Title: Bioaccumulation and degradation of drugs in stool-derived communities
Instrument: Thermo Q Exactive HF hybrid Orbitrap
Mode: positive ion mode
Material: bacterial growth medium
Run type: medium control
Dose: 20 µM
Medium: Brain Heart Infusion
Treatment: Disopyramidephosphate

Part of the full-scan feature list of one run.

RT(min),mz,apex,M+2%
2.21,258.134,7.1e5,-
2.21,185.092,6.3e5,-
2.21,232.129,5.7e5,-
2.21,250.119,5.4e5,-
2.21,507.209,4.9e5,-
2.21,145.134,4.7e5,-
2.21,415.219,4.6e5,-
2.21,199.108,4.4e5,-
2.21,228.135,4.4e5,-
2.21,322.139,4.1e5,-
2.21,243.134,4.1e5,-
2.21,190.107,3.9e5,-
2.21,266.114,3.6e5,-
2.21,264.244,3.6e5,-
2.21,344.182,3.0e6,-
2.21,689.435,2.3e6,8
2.21,358.143,2.1e6,-
2.21,235.075,2.0e6,-
2.21,140.082,1.1e6,-
2.21,279.668,7.1e5,-
2.21,429.235,6.9e5,-
2.21,484.313,6.8e5,-
2.21,123.055,5.2e5,-
2.21,183.077,4.7e5,-
2.21,265.652,4.4e5,-
2.21,132.572,4.2e5,-
2.21,189.123,3.7e5,-
2.21,368.218,3.4e5,-
2.22,345.221,1.5e6,-
2.22,225.124,1.2e6,-
2.22,317.182,1.1e6,-
2.22,203.129,9.7e5,-
2.22,193.097,6.6e5,-
2.22,291.134,4.4e5,-
2.23,233.103,2.3e6,-
2.23,419.232,1.6e6,-
2.23,228.123,7.4e5,-
2.23,162.076,7.0e5,-
2.23,219.098,4.8e5,-
2.23,272.161,4.5e5,-
2.24,713.067,3.1e6,78
2.24,343.188,3.0e6,13
2.24,711.070,2.3e6,-
2.24,338.182,2.3e6,-
2.24,717.061,1.3e6,-
2.24,279.098,1.2e6,-
2.24,329.150,1.1e6,-
2.24,719.058,6.6e5,-
2.24,226.118,4.8e5,-
2.24,499.057,4.2e5,-
2.24,444.057,3.3e5,-
2.24,132.066,3.0e6,-
2.24,63.539,2.8e6,-
2.24,709.073,1.4e6,-
2.24,474.235,8.9e5,-
2.24,338.050,5.7e5,-
2.24,446.054,4.6e5,-
2.24,334.140,4.6e5,-
2.24,130.050,4.3e5,-
2.24,340.048,4.3e5,-
2.24,63.790,3.4e5,-
2.25,202.082,3.0e6,-
2.25,160.108,2.4e6,-
2.25,247.108,2.3e6,-
2.25,146.081,1.5e6,-
2.25,185.056,1.5e6,-
2.26,375.191,1.4e6,-
2.26,490.276,1.2e6,-
2.26,336.192,1.2e6,-
2.26,213.087,7.6e5,-
2.26,332.128,7.2e5,-
2.26,427.207,5.6e5,-
2.26,496.276,4.3e5,-
2.26,216.098,3.6e6,-
2.26,273.192,2.2e6,-
2.26,199.071,1.8e6,-
2.26,63.790,1.7e6,-
2.26,287.171,1.5e6,-
2.26,159.124,1.4e6,-
2.26,253.030,1.4e6,-
2.26,157.108,1.3e6,-
2.26,84.912,1.2e6,-
2.26,63.791,1.1e6,-
2.26,313.143,9.1e5,-
2.26,223.107,8.5e5,-
2.26,371.193,6.8e5,-
2.26,288.156,6.6e5,-
2.26,256.130,5.2e5,-
2.26,194.129,5.1e5,-
2.26,86.909,4.6e5,-
2.26,249.124,4.2e5,-
2.27,229.064,4.6e6,-
2.27,141.102,3.6e6,-
2.27,227.139,3.0e6,-
2.27,196.097,1.9e6,-
2.27,408.224,1.8e6,-
2.27,210.101,1.4e6,-
2.27,235.144,7.4e5,-
2.27,110.072,6.6e5,-
2.27,321.156,5.9e5,-
2.27,257.150,5.7e5,-
2.27,201.124,5.5e5,-
2.27,213.160,4.9e5,-
2.28,260.143,3.6e6,-
2.28,84.081,2.9e6,-
2.28,477.238,1.5e6,-
2.28,269.126,1.4e6,-
2.28,601.335,1.4e6,-
2.28,499.199,2.4e6,-
2.28,215.139,1.2e6,-
2.28,114.893,1.0e6,-
2.28,354.942,1.0e6,-
2.28,297.132,1.0e6,-
2.28,96.310,9.9e5,-
2.28,515.194,9.7e5,-
2.28,96.312,7.2e5,-
2.29,210.129,3.5e6,-
2.29,146.060,3.2e6,-
2.29,144.081,2.9e6,-
2.29,91.055,2.8e6,-
2.29,664.191,2.5e6,-
2.29,159.092,2.4e6,-
2.29,145.108,1.5e6,-
2.29,206.095,1.4e6,-
2.29,207.113,1.4e6,-
2.29,132.081,1.4e6,-
2.29,409.187,1.4e6,-
2.29,165.488,1.1e6,-
2.29,192.096,8.3e5,-
2.29,121.065,5.6e5,-
2.29,105.070,5.2e5,-
2.29,112.896,3.7e6,-
2.29,484.044,2.7e6,-
2.29,130.065,2.4e6,-
2.29,190.086,1.7e6,-
2.29,121.078,1.5e6,-
2.29,315.931,1.5e6,-
2.29,315.182,1.5e6,-
2.29,545.118,1.4e6,-
2.29,93.070,1.2e6,-
2.29,591.291,1.2e6,-
2.29,353.138,1.1e6,-
2.29,166.688,1.1e6,-
2.29,77.039,1.0e6,-
2.29,317.928,8.7e5,-
2.29,240.145,8.1e5,-
2.29,314.208,6.0e5,-
2.30,457.196,3.1e6,-
2.30,282.049,3.0e6,-
2.30,528.994,2.7e6,-
2.30,404.135,1.7e6,-
2.30,244.093,1.5e6,-
2.30,112.051,1.4e6,-
2.30,119.073,8.5e5,-
2.30,364.971,8.5e5,-
2.30,60.499,7.9e5,-
2.30,60.500,7.0e5,-
2.31,206.886,3.1e6,-
2.31,409.921,3.1e6,-
2.31,124.923,2.8e6,-
2.31,117.102,1.3e6,-
2.31,201.089,1.3e6,-
2.31,331.117,1.1e6,-
2.31,79.990,8.0e5,-
2.31,208.884,7.9e5,-
2.31,537.154,7.2e5,-
2.31,602.366,7.2e5,-
2.31,131.118,4.4e6,-
2.31,290.847,3.7e6,-
2.31,433.245,2.5e6,-
2.31,399.261,2.1e6,-
2.31,252.046,2.1e6,-
2.31,471.201,1.7e6,-
2.31,553.335,1.7e6,-
2.31,114.092,1.5e6,-
2.31,437.216,1.3e6,-
2.31,292.846,1.0e6,-
2.31,254.088,7.7e5,-
2.32,377.064,3.9e6,-
2.32,375.937,3.9e6,-
2.32,427.219,2.4e6,-
2.32,465.175,2.2e6,-
2.32,132.528,2.1e6,-
2.32,131.677,1.9e6,-
2.32,293.973,1.7e6,-
2.32,459.899,1.4e6,-
2.32,302.150,1.1e6,-
2.32,543.860,1.1e6,-
2.32,377.935,1.1e6,-
2.32,403.150,9.1e5,-
2.32,365.194,8.5e5,-
2.32,587.320,7.1e5,-
2.33,301.095,1.4e6,-
2.33,345.185,1.4e6,-
2.33,294.228,8.9e5,-
2.33,75.032,7.3e5,-
2.33,442.267,6.5e5,-
2.33,265.112,4.0e6,-
2.33,173.129,3.0e6,-
2.34,209.129,3.5e6,-
2.34,524.309,2.0e6,-
2.34,242.161,1.9e6,-
2.34,431.233,1.8e6,-
2.34,195.161,1.8e6,-
2.34,305.066,1.6e6,-
2.34,334.179,8.9e5,-
2.34,728.407,8.4e5,-
2.34,171.113,8.0e5,-
2.34,469.189,7.7e5,-
2.34,300.042,2.0e6,-
2.34,391.208,1.3e6,-
2.34,227.152,1.1e6,-
2.34,548.306,9.4e5,-
2.34,245.186,4.0e5,-
2.35,295.165,2.7e6,-
2.35,332.218,1.6e6,-
2.35,227.139,1.6e6,-
2.35,618.259,1.4e6,-
2.35,230.152,1.4e6,-
2.35,425.276,7.3e5,-
2.35,235.119,6.3e5,-
2.35,289.195,4.6e5,-
2.35,262.086,3.8e5,-
2.36,203.223,4.9e6,-
2.36,326.148,3.3e6,-
2.36,69.070,3.1e6,-
2.36,196.097,2.0e6,-
2.36,360.192,2.0e6,-
2.36,346.234,1.8e6,-
2.36,550.793,1.7e6,-
2.36,146.165,1.2e6,-
2.36,562.290,1.1e6,-
2.36,359.229,1.0e6,-
2.36,370.174,1.0e6,-
2.36,286.140,8.6e5,-
2.36,626.308,6.8e5,-
2.36,84.081,6.6e5,-
2.36,182.985,6.0e5,-
2.36,404.158,5.3e5,-
2.36,202.123,4.1e5,-
2.37,144.102,3.3e6,-
2.37,588.350,2.1e6,-
2.37,368.122,2.0e6,-
2.37,461.261,1.9e6,-
2.37,270.156,1.7e6,-
2.37,233.044,1.7e6,-
2.37,631.345,1.6e6,-
2.37,384.190,1.3e6,-
2.37,547.297,1.0e6,-
2.37,600.247,1.0e6,-
2.37,397.185,8.7e5,-
2.37,669.302,7.8e5,-
2.37,366.202,7.3e5,-
2.37,164.136,4.8e5,-
2.37,239.139,3.6e5,-
2.37,322.176,4.5e6,-
2.37,182.081,3.6e6,-
2.37,360.132,2.4e6,-
2.37,212.139,2.0e6,-
2.37,160.097,1.9e6,-
2.37,356.158,1.5e6,-
2.37,115.075,7.4e5,-
2.37,260.053,7.0e5,-
2.37,616.339,4.8e5,-
2.37,350.174,3.9e5,-
2.38,617.330,2.1e6,-
2.38,131.677,1.9e6,-
2.38,318.202,1.7e6,-
2.38,358.120,1.5e6,-
2.38,130.087,1.4e6,-
2.38,80.050,1.0e6,-
2.38,539.319,9.4e5,-
2.38,199.108,8.8e5,-
2.38,417.234,7.4e5,-
2.38,463.256,5.2e5,-
2.39,320.164,4.2e6,-
2.39,329.182,3.8e6,-
2.39,275.171,3.5e6,-
2.39,326.207,3.5e6,-
2.39,553.298,3.2e6,-
2.39,104.071,1.6e6,-
2.39,591.254,1.4e6,-
2.39,859.395,1.4e6,-
2.39,324.053,1.1e6,-
2.39,117.727,4.5e6,-
2.39,249.127,4.3e6,-
2.39,821.439,2.1e6,-
2.40,462.304,5.0e6,-
2.40,257.147,3.1e6,-
2.40,198.124,9.2e5,-
2.41,140.068,2.6e6,-
2.41,443.286,2.4e6,-
2.42,292.166,4.6e6,-
2.42,326.148,3.8e6,-
2.42,62.061,3.3e6,-
2.42,614.306,2.0e6,-
2.42,405.271,1.6e6,-
2.42,527.319,1.3e6,-
2.42,417.270,1.3e6,-
2.42,600.247,3.9e6,-
2.42,70.066,2.3e6,-
2.43,208.181,4.9e6,-
2.43,805.392,3.6e6,-
2.43,300.192,2.2e6,-
2.43,243.109,1.9e6,-
2.43,510.329,1.7e6,-
2.43,673.296,1.7e6,-
2.43,876.401,1.5e6,-
2.43,419.727,1.3e6,-
2.43,284.197,1.3e6,-
2.43,64.038,1.1e6,-
2.43,366.203,9.1e5,-
2.43,114.092,8.3e5,-
2.43,302.208,6.0e5,-
2.44,747.338,3.8e6,-
2.44,276.134,3.0e6,-
2.44,224.139,2.6e6,-
2.44,518.265,2.1e6,-
2.44,389.240,1.9e6,-
2.44,61.011,1.7e6,-
2.44,814.456,1.5e6,-
2.44,450.245,1.4e6,-
2.44,486.293,1.3e6,-
2.44,345.213,1.3e6,-
2.44,470.298,1.2e6,-
2.44,610.356,1.2e6,-
2.44,145.097,1.2e6,-
2.44,383.229,1.0e6,-
2.44,736.429,9.8e5,-
2.44,399.261,9.0e5,-
2.44,148.043,7.7e5,-
2.44,134.031,7.0e5,-
2.44,442.266,6.7e5,-
2.44,200.165,6.6e5,-
2.44,166.053,6.0e5,-
2.44,330.213,4.6e5,-
2.44,102.055,4.4e6,-
2.44,213.123,4.4e6,-
2.44,417.214,2.3e6,-
2.44,221.092,2.2e6,-
2.44,553.335,2.2e6,-
2.44,242.114,2.0e6,-
2.44,796.364,1.8e6,-
2.44,146.081,1.8e6,-
2.44,254.161,1.5e6,-
2.44,87.027,1.5e6,-
2.44,100.076,1.5e6,-
2.44,429.271,1.3e6,-
2.44,141.082,1.3e6,-
2.44,357.177,9.2e5,-
2.44,157.102,8.6e5,-
2.44,473.297,6.7e5,-
2.44,314.208,6.6e5,-
2.44,353.029,6.4e5,-
2.44,112.103,5.3e5,-
2.44,195.113,5.0e5,-
2.44,370.174,4.5e5,-
2.45,195.161,2.9e6,-
2.45,306.147,1.7e6,-
2.45,126.103,1.2e6,-
2.45,151.055,8.1e5,-
2.45,231.170,7.0e5,-
2.45,795.425,6.1e5,-
2.45,382.245,6.0e5,-
2.45,352.187,6.0e5,-
2.45,675.419,5.3e5,-
2.45,368.230,4.4e5,-
2.45,295.177,4.3e5,-
2.45,272.172,3.5e5,-
2.46,201.123,6.0e5,-
2.46,364.189,5.5e5,-
2.46,199.108,5.2e5,-
2.46,391.208,5.2e5,-
2.46,84.266,4.8e5,-
2.46,444.282,4.5e5,-
2.46,403.255,4.1e5,-
2.46,244.129,4.1e5,-
2.46,289.117,3.7e5,-
2.46,375.212,3.6e5,-
2.46,431.214,3.5e5,-
2.46,304.150,3.3e5,-
2.47,72.488,2.7e6,-
2.47,72.489,1.6e6,-
2.47,274.176,1.6e6,-
2.47,157.097,1.4e6,-
2.47,155.082,1.2e6,-
2.47,163.098,1.1e6,-
2.47,359.229,8.5e5,-
2.47,72.600,8.4e5,-
2.47,163.102,7.9e5,-
2.47,263.172,7.2e5,-
2.47,217.118,6.5e5,-
2.47,350.173,5.7e5,-
2.47,72.601,5.0e5,-
2.47,710.456,4.9e5,-
2.47,182.985,4.1e5,-
2.47,84.045,3.6e5,-
2.47,229.093,3.4e5,-
2.47,79.022,4.9e6,-
2.47,281.150,4.8e6,-
